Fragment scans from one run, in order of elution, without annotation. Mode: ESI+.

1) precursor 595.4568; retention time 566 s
[595.4523,999]  [576.5740,986]  [264.2687,660]  [236.2330,651]  [577.5753,407]
[310.3093,280]  [578.5699,231]  [265.2704,163]  [327.3397,153]  [312.2914,143]

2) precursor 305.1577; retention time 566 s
[305.1594,999]  [119.0940,158]  [161.0795,59]  [186.1716,47]  [175.0738,42]
[101.0692,38]  [139.0686,36]

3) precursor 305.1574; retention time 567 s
[305.1545,999]  [212.2274,95]  [291.1539,63]  [162.9059,57]  [173.0771,32]

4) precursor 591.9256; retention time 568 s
[576.5715,999]  [310.3114,863]  [589.4301,826]  [589.3859,789]  [236.2349,740]
[255.2330,678]  [254.2481,604]  [589.3660,604]  [283.2675,530]  [323.2643,530]

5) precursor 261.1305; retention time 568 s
[261.1282,999]  [193.0490,126]  [126.0630,69]  [259.2968,69]  [259.2746,53]

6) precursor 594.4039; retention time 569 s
[594.4026,999]  [283.2627,125]  [227.1968,110]  [592.4161,58]  [255.2360,55]
[592.3898,50]  [236.2347,46]  [591.3826,46]  [310.3083,37]  [475.4621,30]

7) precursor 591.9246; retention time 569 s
[589.3985,999]  [576.5712,586]  [264.2704,413]  [591.9289,413]  [97.0998,380]
[310.3054,380]  [590.3971,369]  [236.2318,358]  [299.2712,358]  [199.1508,337]

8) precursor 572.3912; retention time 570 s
[572.3956,999]  [570.4175,150]  [569.9188,143]  [569.3981,119]  [569.4694,85]
[559.7166,82]  [359.2488,77]  [302.3010,75]  [138.0810,73]  [569.3173,73]

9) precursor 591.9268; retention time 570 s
[591.9211,999]  [227.1973,983]  [588.4269,793]  [589.4485,761]  [535.4451,650]
[588.5227,618]  [589.4220,587]  [588.8760,571]  [353.2638,523]  [300.8340,460]

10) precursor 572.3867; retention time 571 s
[572.3905,999]  [570.4020,219]  [140.0850,134]  [570.4498,124]  [569.4851,111]
[569.4008,99]  [570.4949,87]  [569.2661,83]  [569.9011,77]  [87.0453,71]

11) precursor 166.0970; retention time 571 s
[124.0855,999]  [166.0949,787]  [149.0712,77]  [125.0797,48]  [149.0967,27]
[148.0644,23]

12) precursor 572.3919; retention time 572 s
[572.3937,999]  [570.4214,241]  [569.3248,178]  [570.4686,82]  [553.9030,69]
[138.0999,67]  [257.8315,67]  [287.1516,58]  [97.0997,51]  [209.1857,51]

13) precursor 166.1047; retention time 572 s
[124.0850,999]  [84.0428,149]  [83.0581,135]  [125.0698,84]  [148.0823,48]
[147.0826,46]  [149.0861,45]

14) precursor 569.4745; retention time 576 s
[569.4738,999]  [432.5112,51]  [566.5717,48]  [416.3263,32]  [285.2723,31]
[567.3898,31]  [89.0575,30]  [266.2844,27]  [282.2812,27]  [301.1666,26]

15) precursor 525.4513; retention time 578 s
[525.4516,999]  [522.6003,235]  [523.4218,98]  [523.5953,94]  [466.8014,83]
[371.2531,78]  [155.1378,74]  [87.0434,72]  [98.9802,51]  [272.1102,51]

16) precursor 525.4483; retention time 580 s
[525.4505,999]  [522.5941,105]  [523.6033,66]  [133.0793,46]  [522.5061,43]
[269.1184,36]  [466.4007,27]  [227.1793,22]  [123.1129,19]  [98.9815,19]

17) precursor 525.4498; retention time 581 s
[525.4473,999]  [522.5927,174]  [523.5989,52]  [388.3480,49]  [523.5691,40]
[227.2012,37]  [328.2072,37]  [523.2811,32]  [438.3613,29]  [203.1270,27]

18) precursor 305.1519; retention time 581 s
[305.1552,999]  [91.0519,155]  [303.1483,87]  [87.9738,68]  [214.2350,45]
[278.0978,45]  [113.0585,33]  [303.2154,28]

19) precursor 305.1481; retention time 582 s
[150.9937,999]  [303.2036,964]  [109.0760,827]  [91.0554,758]  [87.0434,620]

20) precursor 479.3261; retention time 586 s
[479.3258,999]  [98.9833,280]  [267.1687,100]  [435.3655,94]  [364.2314,44]
[433.4517,44]  [311.1333,41]  [372.0165,41]  [292.1082,40]  [268.1863,38]

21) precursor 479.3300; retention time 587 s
[479.3247,999]  [98.9833,190]  [434.7068,112]  [124.9390,73]  [436.3689,65]
[116.9937,55]  [177.1157,55]  [267.1744,55]  [207.1554,49]  [475.4331,49]

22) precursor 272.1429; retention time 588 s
[270.3136,999]  [230.1337,87]  [270.2505,54]  [127.1463,52]  [231.1267,49]
[125.0801,47]

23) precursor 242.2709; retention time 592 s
[85.0989,999]  [106.9487,766]

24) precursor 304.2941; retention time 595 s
[304.2977,999]  [212.2339,590]  [91.0514,181]  [214.2450,122]  [213.2366,110]
[87.9776,98]  [148.0896,90]  [264.0482,79]

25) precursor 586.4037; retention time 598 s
[586.4048,999]  [281.8987,169]  [283.2646,169]  [202.1586,150]  [583.2756,150]
[479.3227,144]  [515.3175,144]  [541.2692,144]  [280.2525,137]  [350.9974,137]

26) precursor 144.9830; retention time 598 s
[121.9641,999]  [144.9799,521]  [131.9594,312]  [85.0365,80]  [104.0434,73]
[103.0498,68]  [131.9362,43]

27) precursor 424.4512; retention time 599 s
[424.4536,999]  [422.3788,78]  [195.1194,55]  [90.9744,49]  [184.8832,45]
[201.1516,43]  [151.1438,37]  [312.2726,36]  [355.2421,34]  [407.3071,33]

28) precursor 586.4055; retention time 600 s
[586.4094,999]  [567.4276,113]  [123.1141,102]  [516.3214,100]  [303.2297,94]
[549.5179,94]  [246.2192,91]  [153.1027,89]  [584.3768,77]  [109.0737,75]

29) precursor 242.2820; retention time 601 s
[242.2809,999]  [85.0994,122]  [147.0966,65]  [212.1287,59]  [224.1640,40]

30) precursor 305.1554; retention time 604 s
[305.1555,999]  [91.0535,107]  [286.1305,60]  [265.1245,42]  [212.2321,40]
[303.2420,31]  [195.0766,24]  [212.1835,24]  [303.2079,21]

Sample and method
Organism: Homo sapiens
Mass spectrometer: maXis impact HD
Study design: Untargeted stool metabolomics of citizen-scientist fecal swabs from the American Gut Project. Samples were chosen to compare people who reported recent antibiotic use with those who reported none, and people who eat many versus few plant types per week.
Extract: 90% ethanol-water
Method: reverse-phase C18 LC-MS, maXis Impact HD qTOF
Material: stool (fecal swab)
Project: American Gut Phase 1 - Metabolomics
